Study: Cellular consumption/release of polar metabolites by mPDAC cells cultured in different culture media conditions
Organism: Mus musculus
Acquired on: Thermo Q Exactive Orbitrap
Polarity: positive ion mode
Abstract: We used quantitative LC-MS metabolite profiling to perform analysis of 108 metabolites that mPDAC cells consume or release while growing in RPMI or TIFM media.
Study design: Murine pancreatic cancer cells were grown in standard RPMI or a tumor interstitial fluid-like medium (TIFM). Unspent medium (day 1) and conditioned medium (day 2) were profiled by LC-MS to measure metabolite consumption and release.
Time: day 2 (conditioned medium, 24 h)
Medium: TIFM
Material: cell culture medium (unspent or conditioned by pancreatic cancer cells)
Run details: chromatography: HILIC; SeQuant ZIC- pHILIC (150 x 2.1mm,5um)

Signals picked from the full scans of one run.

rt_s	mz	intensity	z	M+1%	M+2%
576	132.093	1.7e7	-	-	-
576	132.056	9.5e6	-	-	-
576	159.491	4.9e6	-	-	-
576	637.971	3.3e6	-	-	-
576	523.465	2.4e6	-	-	-
576	350.413	2.2e6	-	-	-
576	865.296	1.7e6	-	-	-
576	384.583	1.6e6	-	-	-
576	193.571	1.4e6	-	-	-
576	98.820	1.3e6	-	-	-
576	99.431	1.3e6	-	-	-
576	81.562	1.3e6	-	-	-
576	74.219	1.1e6	-	-	-
577	90.055	7.6e7	1	5	-
577	132.072	6.0e7	-	-	-
577	132.073	5.0e7	-	-	-
577	132.085	1.3e7	-	-	-
577	216.328	1.8e6	-	-	-
577	865.328	1.6e6	-	-	-
577	85.203	1.4e6	-	-	-
577	197.556	1.3e6	-	-	-
577	109.809	1.1e6	-	-	-
579	159.553	2.4e6	-	-	-
579	271.361	1.5e6	-	-	-
579	294.449	1.4e6	-	-	-
579	97.534	1.4e6	-	-	-
580	132.118	5.6e6	-	-	-
580	132.056	4.7e6	-	-	-
581	159.438	1.4e6	-	-	-
582	93.065	3.9e6	-	-	-
582	132.104	2.0e6	-	-	-
583	129.066	2.2e6	-	-	-
584	174.076	1.8e6	-	-	-
584	72.056	1.5e6	-	-	-
586	169.059	4.4e6	-	-	-
586	124.079	1.7e6	-	-	-
586	358.105	1.2e6	-	-	-
586	81.045	1.1e6	-	-	-
587	147.070	3.6e6	-	-	-
588	148.118	3.2e6	-	-	-
588	147.094	1.6e6	-	-	-
589	88.058	1.8e6	-	-	-
589	130.045	1.4e6	-	-	-
590	147.085	2.0e6	-	-	-
590	154.098	1.9e6	-	-	-
590	151.110	1.1e6	-	-	-
592	101.071	2.0e6	-	-	-
593	147.077	6.4e8	1	5	1
593	152.094	3.2e8	-	-	-
593	130.050	2.2e8	1	4	-
593	135.067	6.9e7	-	-	-
593	151.090	1.0e7	-	-	-
593	171.077	1.0e7	1	7	-
593	148.074	4.4e6	-	-	-
593	134.081	3.7e6	-	-	-
593	134.064	2.4e6	-	-	-
593	153.091	2.2e6	-	-	-
593	110.027	1.5e6	-	-	-
593	685.187	1.3e6	-	-	-
594	84.045	5.0e6	-	-	-
594	176.094	4.9e6	-	-	-
594	424.036	1.1e6	-	-	-
595	251.037	3.0e6	-	-	-
595	147.063	1.0e6	-	-	-
596	126.022	5.0e7	1	2	5
596	167.049	3.8e6	-	-	-
596	190.119	2.2e6	-	-	-
596	146.053	1.6e6	-	-	-
596	130.046	1.4e6	-	-	-
597	129.026	1.6e7	-	-	-
597	143.049	5.9e6	-	-	-
597	170.053	1.1e6	-	-	-
599	254.041	1.5e6	-	-	-
601	133.061	1.4e7	-	-	-
601	182.132	4.2e6	-	-	-
601	137.075	3.3e6	-	-	-
602	189.124	2.2e6	-	-	-
602	134.082	1.8e6	-	-	-
603	104.071	4.6e7	-	-	-
606	90.055	1.7e7	-	-	-
606	197.095	5.1e6	-	-	-
606	190.072	3.2e6	1	8	-
606	157.098	1.1e6	-	-	-
607	90.055	1.6e7	-	-	-
607	93.065	2.2e6	-	-	-
607	83.061	1.4e6	-	-	-
608	194.118	1.1e6	-	-	-
610	104.071	1.1e8	1	0	-
610	108.084	7.8e6	-	-	-
610	86.060	4.2e6	-	-	-
610	105.074	4.1e6	1	9	5
612	87.044	4.4e6	1	4	-
612	78.046	2.3e6	-	-	-
612	219.098	1.8e6	1	9	-
613	227.115	1.6e6	1	13	-
614	76.040	1.4e7	-	-	-
614	144.983	1.0e6	-	-	-
615	171.113	4.5e6	-	-	-
615	228.100	1.1e6	-	-	-
618	109.060	1.7e7	-	-	-
618	214.092	1.5e6	-	-	-
618	172.134	1.4e6	-	-	-
619	76.040	2.6e7	1	2	-
619	78.046	2.3e7	-	-	-
619	106.050	9.2e6	1	4	3
620	117.066	2.0e6	-	-	-
620	119.073	1.4e6	-	-	-
621	212.096	3.7e7	-	-	-
622	84.045	1.7e6	-	-	-
622	194.085	1.7e6	-	-	-
622	395.162	1.0e6	-	-	-
623	184.074	8.3e8	1	5	1
623	262.051	2.0e7	-	-	-
623	367.140	4.1e6	1	11	-
623	185.071	2.6e6	-	-	-
623	189.091	1.5e6	-	-	-
623	125.000	1.3e6	-	-	-
625	118.061	2.2e7	-	-	-
625	213.099	2.7e6	-	-	-
626	148.061	2.7e8	1	5	1
626	152.074	5.0e6	-	-	-
626	206.056	2.4e6	-	-	-
626	88.058	1.2e6	-	-	-
626	184.093	1.0e6	-	-	-
627	153.078	1.7e8	1	0	1
628	271.142	3.5e6	-	-	-
628	148.055	1.9e6	-	-	-
628	102.055	1.8e6	-	-	-
628	359.170	1.2e6	-	-	-
629	176.103	1.3e8	1	6	1
629	198.085	2.7e6	-	-	-
629	84.045	2.4e6	-	-	-
629	190.108	1.9e6	-	-	-
629	148.066	1.2e6	-	-	-
631	182.124	3.9e7	-	-	-
631	159.077	2.8e7	1	6	-
631	165.097	7.4e6	-	-	-
631	181.120	1.6e6	-	-	-
631	177.101	1.6e6	-	-	-
632	176.095	1.4e6	-	-	-
633	104.107	2.8e7	-	-	-
633	114.067	4.6e6	-	-	-
634	200.103	1.0e6	-	-	-
635	162.077	9.5e6	1	7	-
635	168.097	4.1e6	-	-	-
635	363.167	1.6e6	-	-	-
635	144.066	1.0e6	-	-	-
639	138.059	3.9e7	-	-	-
639	134.045	2.5e7	1	4	-
641	104.103	3.0e6	-	-	-
641	281.138	1.2e6	-	-	-
642	104.105	1.2e7	-	-	-
645	104.092	1.4e6	-	-	-
646	104.101	1.7e6	-	-	-
647	212.044	5.6e6	1	5	-
648	104.107	9.7e8	1	6	-
648	276.120	4.0e6	1	12	-
649	105.104	3.1e6	1	10	-
651	113.164	4.4e7	1	4	-
651	114.067	6.2e6	1	5	-
651	205.082	5.5e6	1	7	-
651	104.095	2.3e6	-	-	-
651	104.117	1.9e6	-	-	-
652	182.085	1.4e6	-	-	-
652	104.120	1.3e6	-	-	-
652	104.121	1.3e6	-	-	-
652	212.106	1.0e6	-	-	-
653	88.076	1.8e6	-	-	-
654	104.107	9.4e8	1	0	-
658	104.111	5.9e6	-	-	-
659	104.113	1.7e6	-	-	-
659	104.099	1.5e6	-	-	-
659	105.042	1.1e6	-	-	-
664	265.113	3.9e7	1	11	4
664	144.048	2.3e6	1	7	7
664	241.032	2.0e6	1	6	9
665	142.027	7.4e6	-	-	-
665	122.071	2.4e6	1	6	-
665	249.046	1.7e6	-	-	-
670	142.027	1.1e7	1	2	1
671	338.343	1.5e6	-	-	-
676	83.061	1.0e6	-	-	-
700	104.071	5.0e6	-	-	-
717	427.096	7.0e6	1	15	8
718	203.151	1.4e6	1	8	-
718	278.064	1.2e6	1	6	-
722	104.071	7.4e6	-	-	-
723	277.104	3.1e6	1	11	2
730	156.077	3.4e6	1	6	-
734	104.107	2.6e6	-	-	-
747	613.160	4.6e6	1	25	10
747	633.227	1.2e6	1	4	9
749	104.071	7.9e6	-	-	-
759	132.077	2.5e6	-	-	-
766	210.062	1.7e6	1	7	3
768	132.077	2.2e6	-	-	-
769	215.017	1.0e7	1	6	1
769	256.044	1.2e6	1	8	-
770	116.071	1.5e6	-	-	-
772	138.114	1.1e7	-	-	-
778	116.071	1.1e7	1	5	-
779	133.098	1.1e8	1	0	-
779	138.114	2.6e7	-	-	-
779	134.101	6.1e6	1	2	1
779	269.163	5.1e6	1	12	-
779	115.087	4.5e6	1	6	-
779	121.088	2.3e6	-	-	-
781	118.087	4.0e6	-	-	-
781	276.197	1.3e6	-	-	-
782	239.140	2.4e6	1	13	-
784	104.107	1.6e6	-	-	-
793	132.077	2.2e6	-	-	-
794	88.076	1.4e6	-	-	-
804	114.067	1.9e6	-	-	-
814	132.077	1.9e6	-	-	-
822	104.071	6.9e6	1	4	-
834	147.113	1.5e7	-	-	-
845	147.113	3.8e7	1	6	-
845	130.087	1.5e7	1	6	-
845	153.133	8.2e6	-	-	-
846	136.107	1.7e6	-	-	-
876	181.131	2.5e6	-	-	-
876	164.113	2.0e6	-	-	-
877	180.136	1.3e7	-	-	-
877	183.144	1.2e6	-	-	-
878	181.140	3.1e8	-	-	-
880	135.115	1.4e6	-	-	-
881	182.137	4.1e6	-	-	-
883	181.132	1.8e6	-	-	-
883	181.150	1.6e6	-	-	-
896	88.076	1.4e6	-	-	-
900	104.071	5.5e6	-	-	-
910	104.071	5.7e6	-	-	-
918	104.071	5.5e6	-	-	-
925	104.071	6.1e6	-	-	-
945	104.071	5.9e6	-	-	-
945	88.076	1.4e6	-	-	-
972	104.071	5.5e6	-	-	-
